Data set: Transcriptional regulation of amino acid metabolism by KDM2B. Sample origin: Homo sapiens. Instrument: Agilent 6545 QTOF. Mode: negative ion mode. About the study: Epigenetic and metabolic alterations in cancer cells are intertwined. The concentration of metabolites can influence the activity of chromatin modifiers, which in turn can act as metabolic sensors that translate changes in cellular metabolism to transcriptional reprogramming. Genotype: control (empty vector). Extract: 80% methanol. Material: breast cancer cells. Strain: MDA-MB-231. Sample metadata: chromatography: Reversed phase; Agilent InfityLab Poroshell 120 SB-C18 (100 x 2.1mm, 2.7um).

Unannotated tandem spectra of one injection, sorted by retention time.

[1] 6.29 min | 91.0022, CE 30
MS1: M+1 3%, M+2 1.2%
(69.4625 | 92)
(72.5330 | 88)
(76.7616 | 100)

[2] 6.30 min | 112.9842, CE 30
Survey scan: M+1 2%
(68.9942 | 100)
(112.9848 | 5)

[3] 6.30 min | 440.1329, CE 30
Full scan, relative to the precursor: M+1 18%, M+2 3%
(128.0345 | 12)
(136.0382 | 2)
(146.0443 | 3)
(175.0502 | 9)
(176.0561 | 2)
(207.0411 | 3)
(220.0852 | 3)
(221.0921 | 4)
(265.0823 | 5)
(267.0997 | 4)
(293.0787 | 16)
(311.0915 | 100)
(312.0929 | 6)
(334.1407 | 4)
(335.1277 | 2)
(353.1397 | 10)
(378.1353 | 15)
(396.1414 | 60)
(397.1418 | 6)
(422.1210 | 14)
(423.1112 | 2)
(440.1346 | 66)

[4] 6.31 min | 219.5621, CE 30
(51.9459 | 8)
(68.9942 | 14)
(71.0123 | 10)
(83.1048 | 7)
(87.0051 | 33)
(88.0075 | 16)
(89.0033 | 16)
(112.9837 | 30)
(119.9368 | 8)
(128.0344 | 12)
(131.0123 | 20)
(135.0310 | 11)
(155.0407 | 100)
(173.0248 | 18)
(174.0221 | 39)
(175.0500 | 82)
(176.0937 | 16)
(177.1043 | 10)
(184.8759 | 11)
(189.0191 | 9)
(198.0687 | 36)
(207.0383 | 34)

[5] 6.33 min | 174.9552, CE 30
(100.0068 | 4)
(101.0036 | 9)
(118.9648 | 8)
(131.0151 | 2)
(146.0259 | 2)
(146.9592 | 100)
(154.9915 | 2)
(160.9758 | 3)
(174.9556 | 13)

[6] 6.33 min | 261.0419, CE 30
(129.0198 | 23)
(130.0166 | 100)
(131.0123 | 61)
(216.0385 | 2)
(217.0327 | 18)
(218.0308 | 22)
(219.0268 | 3)
(243.0306 | 12)
(244.0253 | 7)
(261.0428 | 10)

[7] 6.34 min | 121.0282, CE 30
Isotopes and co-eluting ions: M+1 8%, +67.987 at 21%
(51.5157 | 4)
(71.3844 | 8)
(85.7707 | 3)
(93.1753 | 4)
(103.3606 | 4)
(121.0280 | 100)

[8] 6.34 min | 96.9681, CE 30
(78.9574 | 100)
(79.9557 | 5)

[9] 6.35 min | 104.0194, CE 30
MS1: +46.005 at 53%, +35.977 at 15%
(70.0143 | 100)
(74.0366 | 15)
(91.9329 | 18)

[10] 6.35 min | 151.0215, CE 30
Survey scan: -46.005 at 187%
(56.0044 | 6)
(58.9931 | 7)
(104.0196 | 20)
(105.0159 | 100)
(130.9924 | 19)

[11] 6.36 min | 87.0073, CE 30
(72.9609 | 32)
(87.0075 | 100)

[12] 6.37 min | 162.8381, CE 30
(71.9425 | 4)
(81.0331 | 2)
(87.0244 | 4)
(92.0493 | 4)
(92.9947 | 3)
(101.0036 | 3)
(103.0196 | 4)
(115.1396 | 2)
(118.9916 | 23)
(142.9910 | 5)
(162.8380 | 100)

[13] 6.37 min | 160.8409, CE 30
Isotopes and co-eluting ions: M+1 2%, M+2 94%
(57.0333 | 4)
(59.0125 | 2)
(72.9916 | 3)
(92.0493 | 2)
(99.0434 | 7)
(101.0037 | 16)
(116.9273 | 4)
(118.8811 | 2)
(131.9834 | 2)
(132.9799 | 8)
(160.8403 | 100)

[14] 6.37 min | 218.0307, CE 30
(68.9942 | 1)
(72.0892 | 2)
(86.0085 | 3)
(87.0050 | 7)
(97.0644 | 1)
(112.9839 | 6)
(130.0152 | 1)
(131.0123 | 1)
(135.0042 | 2)
(145.0500 | 1)
(173.0248 | 2)
(200.0221 | 3)
(201.0159 | 2)
(218.0310 | 100)

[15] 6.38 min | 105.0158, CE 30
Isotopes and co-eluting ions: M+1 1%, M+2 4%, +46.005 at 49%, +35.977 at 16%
(70.9850 | 100)
(79.6581 | 44)
(82.6774 | 44)
(105.0189 | 64)

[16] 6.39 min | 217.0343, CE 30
(59.0125 | 2)
(63.9222 | 2)
(85.0370 | 2)
(86.0092 | 4)
(87.0051 | 4)
(97.0644 | 2)
(112.9837 | 4)
(130.0152 | 5)
(155.0702 | 2)
(199.0623 | 2)
(200.0194 | 6)
(217.0327 | 100)

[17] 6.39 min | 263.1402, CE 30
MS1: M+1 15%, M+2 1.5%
(115.0858 | 93)
(116.0900 | 3)
(130.0152 | 11)
(131.0123 | 100)
(147.0437 | 30)
(164.0709 | 16)
(218.0310 | 4)
(219.0266 | 23)
(219.1496 | 12)
(245.0229 | 10)
(263.1404 | 98)

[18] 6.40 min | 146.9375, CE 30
(65.5333 | 42)
(70.6944 | 100)
(84.7336 | 44)
(102.9472 | 70)
(128.4711 | 45)

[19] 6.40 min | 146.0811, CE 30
(60.2227 | 51)
(71.0486 | 63)
(71.6574 | 100)
(77.8863 | 53)
(120.9309 | 50)

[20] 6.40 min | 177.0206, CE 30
(78.9574 | 47)
(92.9944 | 18)
(100.0068 | 13)
(101.0036 | 100)
(113.0002 | 14)
(115.0190 | 6)
(131.0137 | 11)
(132.0122 | 4)
(141.8678 | 16)
(146.0259 | 10)
(146.9609 | 4)
(147.9630 | 4)
(158.9247 | 17)
(174.0090 | 4)
(175.0042 | 18)

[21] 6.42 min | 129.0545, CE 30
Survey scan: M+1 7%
(63.8409 | 53)
(70.2131 | 44)
(71.5414 | 100)
(75.0327 | 49)
(75.1852 | 45)
(80.7110 | 44)
(82.1947 | 51)
(97.9732 | 52)
(117.3711 | 45)

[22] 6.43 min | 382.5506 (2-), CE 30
(70.0966 | 11)
(76.4874 | 3)
(78.9573 | 100)
(89.2436 | 4)
(96.9683 | 10)
(134.0465 | 49)
(158.9247 | 16)
(211.0021 | 15)
(254.9478 | 4)
(272.9579 | 10)
(277.1195 | 4)
(315.0212 | 4)
(339.0775 | 25)
(346.0540 | 7)
(357.0881 | 14)
(408.0161 | 12)
(419.0441 | 19)
(686.1473 | 7)
(688.1462 | 6)

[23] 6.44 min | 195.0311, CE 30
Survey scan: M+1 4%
(61.0087 | 12)
(88.0075 | 4)
(89.0041 | 31)
(116.9993 | 15)
(130.9911 | 49)
(147.0099 | 5)
(154.9915 | 5)
(160.8402 | 100)
(174.9995 | 4)
(190.9990 | 11)
(193.0153 | 12)
(195.0301 | 10)

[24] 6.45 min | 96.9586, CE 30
(78.9574 | 65)
(79.9556 | 4)
(96.9584 | 100)

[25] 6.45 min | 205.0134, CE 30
(125.8718 | 3)
(130.0165 | 13)
(131.0122 | 22)
(157.8621 | 3)
(158.0107 | 35)
(159.0081 | 100)
(164.9957 | 3)
(174.0221 | 3)
(175.0191 | 6)

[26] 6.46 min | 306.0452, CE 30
(76.0930 | 7)
(131.0123 | 13)
(173.0269 | 11)
(174.0241 | 100)
(175.0190 | 92)
(180.9299 | 6)
(198.8733 | 6)
(218.0310 | 9)
(244.0256 | 15)
(261.0436 | 7)
(262.0386 | 17)
(263.0352 | 12)
(287.0395 | 17)
(288.0338 | 65)
(289.0286 | 19)
(299.9207 | 7)

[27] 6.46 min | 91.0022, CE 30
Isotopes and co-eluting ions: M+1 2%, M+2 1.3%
(54.5788 | 95)
(72.5324 | 100)
(84.8084 | 94)

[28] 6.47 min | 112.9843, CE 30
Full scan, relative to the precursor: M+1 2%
(68.9943 | 100)
(112.9841 | 5)

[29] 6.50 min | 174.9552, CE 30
(100.0078 | 5)
(101.0035 | 10)
(118.9646 | 9)
(146.9609 | 100)
(154.9915 | 3)
(160.9758 | 4)
(174.9556 | 14)

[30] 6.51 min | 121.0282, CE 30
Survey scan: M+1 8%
(50.8970 | 1)
(70.7457 | 3)
(73.6556 | 1)
(76.7234 | 1)
(108.0206 | 1)
(121.0281 | 100)
